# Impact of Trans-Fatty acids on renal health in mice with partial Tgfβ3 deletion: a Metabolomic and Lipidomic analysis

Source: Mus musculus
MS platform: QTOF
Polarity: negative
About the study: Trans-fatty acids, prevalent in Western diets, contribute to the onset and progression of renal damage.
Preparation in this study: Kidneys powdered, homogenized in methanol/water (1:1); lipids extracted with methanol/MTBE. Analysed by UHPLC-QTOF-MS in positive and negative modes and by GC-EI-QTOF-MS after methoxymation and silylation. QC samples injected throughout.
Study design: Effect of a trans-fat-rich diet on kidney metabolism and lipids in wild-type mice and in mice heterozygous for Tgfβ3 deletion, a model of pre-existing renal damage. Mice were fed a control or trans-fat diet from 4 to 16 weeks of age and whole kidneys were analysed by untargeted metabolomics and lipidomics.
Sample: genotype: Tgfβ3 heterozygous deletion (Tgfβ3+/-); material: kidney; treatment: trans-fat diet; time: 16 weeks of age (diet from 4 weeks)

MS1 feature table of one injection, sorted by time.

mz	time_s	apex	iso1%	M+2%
221.968	22	1.1e3	-	-
158.940	22	9.0e2	-	-
255.945	31	1.1e3	-	-
138.906	36	1.7e3	-	-
94.917	36	1.4e3	-	-
152.896	37	3.3e3	-	-
130.889	37	3.1e3	-	-
305.861	37	2.5e3	-	-
176.951	37	2.1e3	-	-
172.865	37	2.1e3	-	-
455.791	37	2.1e3	-	-
322.883	37	2.1e3	-	-
421.837	37	2.0e3	-	-
288.936	37	2.0e3	-	-
70.999	37	1.6e3	-	-
437.814	37	1.6e3	-	-
171.876	37	1.5e3	-	-
207.920	37	1.2e3	-	-
208.916	37	1.1e3	-	-
86.953	37	1.0e3	-	-
319.890	37	9.2e2	-	-
99.945	37	8.9e2	-	-
295.994	38	3.3e3	-	-
144.944	38	3.1e3	-	-
160.990	38	2.9e3	-	-
413.003	38	2.8e3	-	-
249.979	38	2.6e3	-	-
188.935	38	2.3e3	-	-
386.982	38	2.1e3	-	-
521.776	38	1.7e3	-	-
296.993	38	1.6e3	-	-
57.962	38	1.4e3	-	-
275.905	38	1.3e3	-	-
104.929	39	3.0e3	-	-
680.058	39	2.4e3	-	-
375.844	39	2.2e3	-	-
420.843	39	2.0e3	-	-
369.013	39	2.0e3	-	-
260.916	39	1.1e3	-	-
666.006	39	1.0e3	-	-
325.005	39	1.0e3	-	-
487.022	39	9.4e2	-	-
130.941	39	9.2e2	-	-
131.951	39	9.2e2	-	-
226.966	40	2.7e3	-	-
173.104	40	2.7e3	-	-
297.900	40	1.8e3	-	-
117.935	40	1.7e3	-	-
131.083	41	2.4e3	-	-
145.098	41	2.3e3	-	-
378.082	42	2.4e3	-	-
430.044	43	2.8e3	-	-
71.014	43	2.4e3	-	-
250.993	43	2.3e3	-	-
336.060	43	2.0e3	-	-
94.980	44	2.9e3	-	-
178.017	44	2.9e3	-	-
271.834	44	2.6e3	-	-
377.019	44	2.5e3	-	-
133.014	44	2.5e3	-	-
269.837	44	2.5e3	-	-
150.042	44	2.5e3	-	-
507.068	44	2.5e3	-	-
148.908	44	2.4e3	-	-
79.957	44	2.4e3	-	-
253.050	44	2.3e3	-	-
379.085	44	2.3e3	-	-
204.004	44	2.1e3	-	-
281.034	44	2.0e3	-	-
131.035	44	1.7e3	-	-
97.003	44	1.7e3	-	-
338.917	44	1.4e3	-	-
146.868	44	1.4e3	-	-
523.041	44	1.4e3	-	-
237.855	44	1.4e3	-	-
300.039	44	1.0e3	-	-
85.029	44	9.9e2	-	-
197.031	45	2.8e3	-	-
144.871	45	2.7e3	-	-
439.069	45	2.7e3	-	-
455.042	45	2.7e3	-	-
205.841	45	2.5e3	-	-
524.176	45	2.5e3	-	-
108.901	45	2.4e3	-	-
485.086	45	2.4e3	-	-
157.011	45	2.2e3	-	-
669.095	45	2.0e3	-	-
110.899	45	2.0e3	-	-
96.020	45	2.0e3	-	-
283.083	45	1.9e3	-	-
146.081	45	1.9e3	-	-
602.039	45	1.8e3	-	-
249.878	45	1.8e3	-	-
560.152	45	1.7e3	-	-
273.830	45	1.4e3	-	-
324.093	45	1.3e3	-	-
139.003	45	1.2e3	-	-
181.838	46	3.2e3	-	-
403.149	46	3.2e3	-	-
183.879	46	2.9e3	-	-
